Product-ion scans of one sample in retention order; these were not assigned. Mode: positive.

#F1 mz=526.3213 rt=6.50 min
mz,intensity
526.3215,100
490.3055,26
490.8135,21
369.1961,16
491.3194,13
234.0672,11
509.2916,11
396.7089,10
242.9766,10
311.1965,10
201.1006,10
284.1622,10
409.0504,9
429.2728,9

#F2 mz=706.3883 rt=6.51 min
mz,intensity
706.3876,100
549.3161,5
593.3065,4
381.1670,4
143.1125,4
277.2182,4
427.8038,3
493.3073,3
177.1140,3
336.1768,3
480.3130,3
680.6536,3
537.7631,3
179.0320,3

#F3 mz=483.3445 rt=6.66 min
mz,intensity
483.3435,100
481.3228,10
213.0874,7
171.1151,7
350.8676,6
369.8478,6
184.0767,5
427.2868,5
216.0693,5
320.9012,5
123.0421,5
322.1541,5
479.3770,5
431.1591,5

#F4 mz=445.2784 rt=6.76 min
mz,intensity
445.2787,100
409.2682,26
230.1127,23
409.7614,21
189.1647,17
107.0840,17
180.0707,17
133.0971,13
285.2556,13
109.1018,13
161.1309,12
201.0918,12
202.9523,12
271.9243,11

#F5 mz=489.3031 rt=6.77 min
mz,intensity
489.3039,100
419.1734,24
351.1822,22
161.1324,17
420.1870,15
145.1003,14
335.1965,14
337.1967,14
385.3251,12
109.1038,12
392.1529,11
408.3027,11
135.0784,11
156.9966,11

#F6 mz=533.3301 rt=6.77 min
mz,intensity
533.3286,100
497.3252,19
316.8364,11
116.0717,10
313.1739,10
73.9905,10
498.3149,10
157.1087,9
456.1650,9
325.1669,9
345.3481,9
293.2089,9
202.1092,9
133.0849,9

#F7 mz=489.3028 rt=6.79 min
mz,intensity
489.3013,100
351.1904,33
337.2068,24
229.1304,20
460.3025,16
487.2329,14
453.2975,14
369.1924,13
487.2996,13
157.0986,13
195.0693,12
151.1266,11
355.2122,11
338.1997,11

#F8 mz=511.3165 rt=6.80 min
mz,intensity
511.3168,100
337.2047,33
355.2178,32
149.0952,13
379.2342,12
369.1953,12
377.2045,12
417.2565,12
152.1008,11
441.7635,11
95.0871,11
181.1312,11
230.1418,11
388.2025,11

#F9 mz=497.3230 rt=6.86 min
mz,intensity
497.3236,100
191.1483,12
291.7082,12
434.1012,12
179.0692,11
337.2108,11
79.0045,11
441.2295,11
165.0926,11
461.2831,10
234.9562,10
203.1167,10
368.2130,10
495.3062,10

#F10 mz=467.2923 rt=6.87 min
mz,intensity
467.2915,100
155.0067,32
423.1657,19
230.9360,18
283.8943,16
285.3565,16
151.8094,16
272.0623,16
285.8975,16
329.1583,15
284.1120,15
352.1888,15
147.1230,15
343.2310,15

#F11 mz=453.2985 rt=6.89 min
mz,intensity
453.2987,100
337.2047,26
173.1338,17
317.2477,17
319.1974,16
149.0956,16
225.1155,16
447.2794,16
147.0876,14
318.9207,14
317.2006,14
193.0978,13
417.2451,13
115.0354,13

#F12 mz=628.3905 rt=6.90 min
mz,intensity
628.3889,100
592.8845,60
592.3828,49
593.3917,33
345.1933,19
415.3105,18
563.3623,17
451.4395,16
328.6934,16
422.6552,16
99.0429,16
461.6677,16
351.1846,15
443.9608,15

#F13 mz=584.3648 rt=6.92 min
mz,intensity
584.3624,100
548.3514,38
548.8535,18
549.3528,11
519.3330,8
96.0155,6
549.8563,6
365.0878,6
230.1136,6
335.1310,6
574.1171,5
302.8161,5
481.7909,5
403.4808,5

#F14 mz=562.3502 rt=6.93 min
mz,intensity
562.3489,100
526.8411,29
526.3448,25
527.3381,20
201.1044,7
288.9205,6
518.8289,6
403.1974,5
527.8626,5
253.1454,5
401.0327,5
430.2990,5
407.7407,5
560.3397,5

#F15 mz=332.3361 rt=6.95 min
mz,intensity
91.0556,100
332.3371,96
240.2717,65
241.2761,23
145.1026,13
109.0405,10
278.9231,10
311.1733,9
269.9230,9
200.0574,9
121.1001,9
105.0728,8
92.0551,8
220.8592,8

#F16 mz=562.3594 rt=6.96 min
mz,intensity
562.3587,100
526.3524,66
526.8522,29
301.1548,11
527.3520,11
131.0748,11
430.3086,11
429.3101,10
335.1329,9
201.0959,9
231.0937,8
533.8577,8
230.1194,7
279.1588,7

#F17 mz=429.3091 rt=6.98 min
mz,intensity
429.3111,100
109.0688,7
427.2819,7
185.1385,6
149.1009,5
225.1694,5
101.0739,5
182.0820,5
251.9364,4
95.0912,4
413.2483,4
151.0821,4
347.2335,4
260.1592,4

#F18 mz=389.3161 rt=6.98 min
mz,intensity
371.3033,100
107.0887,75
215.1847,73
135.1207,64
161.1378,57
147.1209,51
133.1044,46
119.0884,46
149.1369,45
187.1521,44
105.0725,42
121.1037,40
229.2012,34
175.1545,33

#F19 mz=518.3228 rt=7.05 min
mz,intensity
518.3220,100
482.3100,9
230.1265,7
91.0555,6
489.3157,6
172.0785,6
375.1998,6
317.0876,6
256.0670,6
186.0579,6
309.1203,6
481.7952,6
285.1156,6
130.9606,6

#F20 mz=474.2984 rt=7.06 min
mz,intensity
474.2944,100
438.2909,42
297.0667,25
189.1647,24
230.1149,24
438.7860,17
439.2845,17
95.0905,15
109.0636,15
384.2879,15
187.1451,15
279.0492,15
135.1177,13
140.1481,13

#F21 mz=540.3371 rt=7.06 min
mz,intensity
540.3351,100
497.3631,25
504.3273,16
301.1390,10
538.3464,10
499.3522,8
314.2655,8
177.8051,7
516.2870,7
504.8330,7
409.7945,7
288.2045,7
498.3651,7
302.1695,6

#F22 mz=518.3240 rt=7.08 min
mz,intensity
518.3249,100
109.1032,9
161.1387,9
147.1166,9
418.3018,9
516.3239,9
482.3059,8
209.1994,7
314.2271,7
125.0615,7
220.9710,7
262.9170,7
301.1341,7
489.8218,7

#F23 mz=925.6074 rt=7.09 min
mz,intensity
925.6061,100
922.0068,18
301.1404,15
354.2756,7
524.4276,6
477.2902,6
201.1244,6
302.1457,6
705.1800,6
923.0053,6
552.7523,6
133.1034,6
368.1524,5
427.2410,5

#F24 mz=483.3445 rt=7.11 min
mz,intensity
483.3456,100
481.3313,13
465.3316,12
189.1678,11
204.1468,9
209.0442,8
308.9706,8
345.2346,8
301.1308,7
163.1538,7
319.2192,7
301.0928,7
292.9030,7
175.1070,6

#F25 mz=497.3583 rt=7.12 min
mz,intensity
497.3618,100
429.3003,70
495.3067,65
389.2105,63
467.3021,49
147.9352,48
237.0301,47
121.1033,46
413.8334,46
155.0109,46
495.2144,45
465.2973,45
186.1125,44
371.1835,44

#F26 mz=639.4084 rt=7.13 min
mz,intensity
639.4071,100
635.8981,8
599.8829,6
636.8961,5
635.4179,3
117.0893,3
130.0887,2
636.1798,2
636.4024,2
169.1032,2
345.2304,2
600.8757,2
479.2161,2
341.2113,2

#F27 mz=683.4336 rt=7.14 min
mz,intensity
683.4349,100
679.9208,8
403.1898,7
681.4493,6
157.1264,6
457.2066,5
231.1054,5
519.1601,5
392.8664,5
531.2694,5
646.4295,5
175.1486,5
549.3876,5
556.1694,5

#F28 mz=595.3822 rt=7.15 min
mz,intensity
595.3821,100
555.8607,7
592.3580,6
591.8724,5
556.3660,4
593.3775,3
562.8514,3
301.1403,3
357.2346,3
51.9449,3
592.8771,3
127.0726,3
342.2708,3
450.4857,3

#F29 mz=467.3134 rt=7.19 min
mz,intensity
467.3140,100
317.2444,10
339.2198,8
357.2334,4
375.2402,3
464.3072,2
465.3048,2
405.1801,2
129.0681,1
321.2152,1
339.2661,1
318.2524,1
453.2577,1
199.1249,1

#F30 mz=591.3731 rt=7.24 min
mz,intensity
591.3712,100
562.3715,10
339.2186,8
555.3590,8
323.2504,7
562.8607,6
555.8699,5
455.3228,5
293.2147,4
382.1985,4
255.1615,4
87.0450,4
267.0397,4
534.3389,4

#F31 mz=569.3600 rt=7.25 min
mz,intensity
569.3580,100
533.3458,10
540.3475,9
419.2171,5
87.0542,5
534.3530,4
175.1319,4
187.1226,4
534.8678,4
541.3693,4
540.8542,4
301.1385,4
533.8516,4
389.7204,4

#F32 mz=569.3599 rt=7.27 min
mz,intensity
569.3592,100
301.1357,12
533.3503,8
540.3557,7
541.8525,7
147.0467,6
179.0401,6
302.1476,6
357.2290,5
540.8468,5
533.8420,5
293.1772,5
361.1868,5
355.4328,5

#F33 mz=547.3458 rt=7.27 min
mz,intensity
547.3461,100
375.2005,6
103.0408,6
434.2509,5
512.3365,5
518.8428,4
136.0716,4
489.3524,4
343.2146,4
79.0629,4
511.3276,4
518.6303,4
337.2033,4
172.1205,4

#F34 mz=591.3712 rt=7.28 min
mz,intensity
591.3735,100
455.3341,13
562.8728,9
293.1685,9
349.8965,8
389.3282,8
125.0993,8
301.1387,7
397.4227,7
405.2146,7
330.2524,7
555.3586,7
371.2256,7
555.3665,7

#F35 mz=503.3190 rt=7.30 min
mz,intensity
503.3179,100
467.3107,85
467.8096,41
352.8809,13
401.8732,12
468.3034,12
501.3483,12
209.1071,12
98.9736,11
149.0445,11
368.8656,11
500.3867,11
419.3469,11
501.3778,11

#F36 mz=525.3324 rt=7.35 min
mz,intensity
525.3318,100
481.3646,14
482.3666,11
373.2234,8
505.3278,7
221.1501,7
383.1782,6
243.1378,6
391.3504,6
484.3777,5
358.3618,5
252.0998,5
194.1405,5
460.3187,5

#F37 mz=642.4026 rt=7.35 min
mz,intensity
642.4052,100
606.8943,69
606.3937,44
343.2200,22
607.3953,19
639.4009,18
640.4127,15
117.0892,14
339.2153,14
283.1728,10
131.0717,10
346.2670,9
189.1135,9
602.3741,8

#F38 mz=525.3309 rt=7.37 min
mz,intensity
525.3306,100
496.3236,14
489.3162,13
487.3143,11
504.6539,10
483.3966,9
179.1011,8
98.9438,8
509.3987,8
520.8317,8
215.0940,8
481.3749,7
238.1449,7
464.5160,7

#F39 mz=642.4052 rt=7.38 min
mz,intensity
642.4051,100
343.2216,38
606.3941,37
346.2701,36
606.8945,25
607.4019,15
344.2213,14
639.3975,14
321.2399,13
640.4161,11
345.2348,10
117.0941,9
375.2411,8
340.2502,8

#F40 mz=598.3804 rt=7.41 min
mz,intensity
598.3777,100
562.3654,47
562.8735,23
595.3790,12
117.0925,11
596.3820,11
301.1391,10
321.2411,8
514.5673,7
317.6895,7
111.1140,7
209.1875,7
297.2445,7
400.4315,7

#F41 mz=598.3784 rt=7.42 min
mz,intensity
598.3774,100
562.3697,16
321.2386,10
131.0700,10
562.8730,9
123.0509,7
327.2297,7
300.8900,6
180.9310,6
595.3810,6
311.2619,6
569.9764,5
596.3870,5
135.0832,5

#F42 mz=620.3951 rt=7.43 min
mz,intensity
620.3906,100
540.0073,22
321.2403,15
558.0148,13
475.9907,12
584.8820,10
584.3815,10
331.9575,10
477.9890,9
87.0413,8
415.9693,7
291.9433,6
591.3940,6
117.0914,5

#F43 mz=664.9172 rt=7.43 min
mz,intensity
664.9192,100
662.3963,66
663.4050,38
628.4099,18
343.2267,12
549.3130,9
626.4099,9
439.2195,9
579.3550,8
474.3284,8
471.8076,8
629.3439,8
635.9052,8
382.8517,8

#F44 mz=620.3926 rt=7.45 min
mz,intensity
620.3920,100
540.0081,30
321.2376,18
393.9705,9
584.8909,7
455.9890,6
405.2241,6
413.9742,6
603.3961,6
558.0222,5
329.9596,5
541.0083,5
477.9879,5
591.9044,5

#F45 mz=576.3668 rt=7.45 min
mz,intensity
576.3668,100
301.1406,23
540.3485,21
540.8564,10
297.2390,10
541.3555,10
547.3713,9
318.1613,8
505.2783,7
197.0766,7
568.7760,7
255.0280,7
327.1996,7
522.8079,7

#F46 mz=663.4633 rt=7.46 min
mz,intensity
663.4649,100
628.3901,18
628.9128,18
635.4248,16
365.1330,12
314.0332,11
355.2198,10
281.1577,10
175.1117,10
600.2830,9
614.9049,9
267.1760,9
542.7073,9
629.8423,9

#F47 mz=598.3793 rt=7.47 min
mz,intensity
598.3784,100
301.1409,7
562.3732,6
569.3826,6
99.0814,4
157.1185,4
361.1823,3
570.3849,3
297.2361,3
302.1407,3
569.8850,3
595.3857,3
413.8040,3
535.3074,3

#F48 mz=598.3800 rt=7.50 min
mz,intensity
598.3795,100
569.8798,6
569.3707,5
321.2390,4
595.3837,4
361.1782,4
301.1367,3
322.2698,3
163.0954,3
208.0638,3
570.3760,2
331.2363,2
596.3762,2
194.1114,2

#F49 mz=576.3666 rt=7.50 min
mz,intensity
576.3645,100
547.3533,6
540.3532,5
541.3434,4
547.8717,3
375.1944,3
357.1801,3
433.2437,3
525.3505,2
118.0634,2
297.2432,2
234.1797,2
400.8376,2
165.0916,2

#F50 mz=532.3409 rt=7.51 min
mz,intensity
496.3307,100
532.3383,94
496.8309,28
497.8325,18
497.3340,12
301.1408,11
103.0735,10
525.5338,10
283.9511,9
369.1978,9
269.9123,9
415.2939,9
524.4042,8
114.9841,8

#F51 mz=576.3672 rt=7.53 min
mz,intensity
576.3651,100
540.3550,7
547.8609,6
547.3646,5
375.1945,4
525.3424,4
301.1337,3
317.1511,3
162.0584,2
267.1595,2
218.9453,2
454.2692,2
376.1915,2
548.0085,2

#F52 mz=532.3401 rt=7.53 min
mz,intensity
532.3400,100
496.3305,98
496.8309,59
201.0960,25
526.8973,24
497.3189,22
147.1148,20
124.9391,20
131.0517,19
253.0222,19
497.8334,19
302.1695,18
233.1739,18
230.1149,17

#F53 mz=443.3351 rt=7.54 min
mz,intensity
443.3330,100
319.1938,11
213.1046,9
134.1097,8
151.0510,8
229.1901,8
359.2353,8
268.8975,7
202.1686,7
164.9205,7
379.2772,7
135.1186,7
307.1836,7
337.2148,7

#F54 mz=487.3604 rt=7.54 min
mz,intensity
487.3593,100
275.1632,8
354.2078,7
140.0704,7
240.9179,7
244.8923,7
105.0650,7
397.8503,7
435.3322,6
485.3503,6
89.0595,6
135.1131,6
183.0844,6
422.8183,6

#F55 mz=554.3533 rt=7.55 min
mz,intensity
554.3521,100
518.8546,15
551.3643,13
552.3586,11
87.0411,10
525.3521,9
173.0813,7
201.0930,7
382.3728,6
355.2635,6
261.0310,6
108.0838,6
302.1590,6
384.8101,6

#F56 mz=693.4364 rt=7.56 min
mz,intensity
693.4370,100
657.4253,45
657.9276,25
658.4379,18
130.0499,17
377.1787,17
658.9453,15
103.0432,14
115.0736,14
627.3496,13
216.9348,12
400.9171,12
444.8402,12
689.4149,12

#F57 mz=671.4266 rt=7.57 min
mz,intensity
671.4243,100
635.4182,33
636.4169,23
635.9163,22
668.4009,16
637.4092,13
669.4077,12
131.0712,10
635.4751,9
345.2277,9
667.4251,9
328.2138,8
636.9160,7
353.3850,7

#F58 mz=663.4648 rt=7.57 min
mz,intensity
663.4653,100
661.4087,14
108.0859,14
247.2090,13
226.1036,13
121.1025,12
234.1613,11
103.0755,11
269.1811,11
660.9102,11
247.1278,11
361.1895,11
385.2158,11
579.8326,11

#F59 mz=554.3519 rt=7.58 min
mz,intensity
554.3519,100
525.3519,14
495.3517,7
526.3512,6
447.2774,5
301.1442,4
331.1759,4
89.0632,4
412.9836,4
525.8555,3
249.0754,3
527.2393,3
242.0972,3
476.8160,3

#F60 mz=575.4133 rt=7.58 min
mz,intensity
575.4110,100
379.2022,4
243.2213,3
547.8948,3
514.0037,3
540.3370,3
343.2235,3
289.1535,3
304.8985,3
492.3154,3
225.1629,3
513.6522,3
262.9133,3
240.1339,3

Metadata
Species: Mus musculus
Acquired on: maXis
Method: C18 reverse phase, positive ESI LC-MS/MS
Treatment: drinking water only (control)
Time: day after treatment: d17
Material: feces
Treatment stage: Post-treatment
Repository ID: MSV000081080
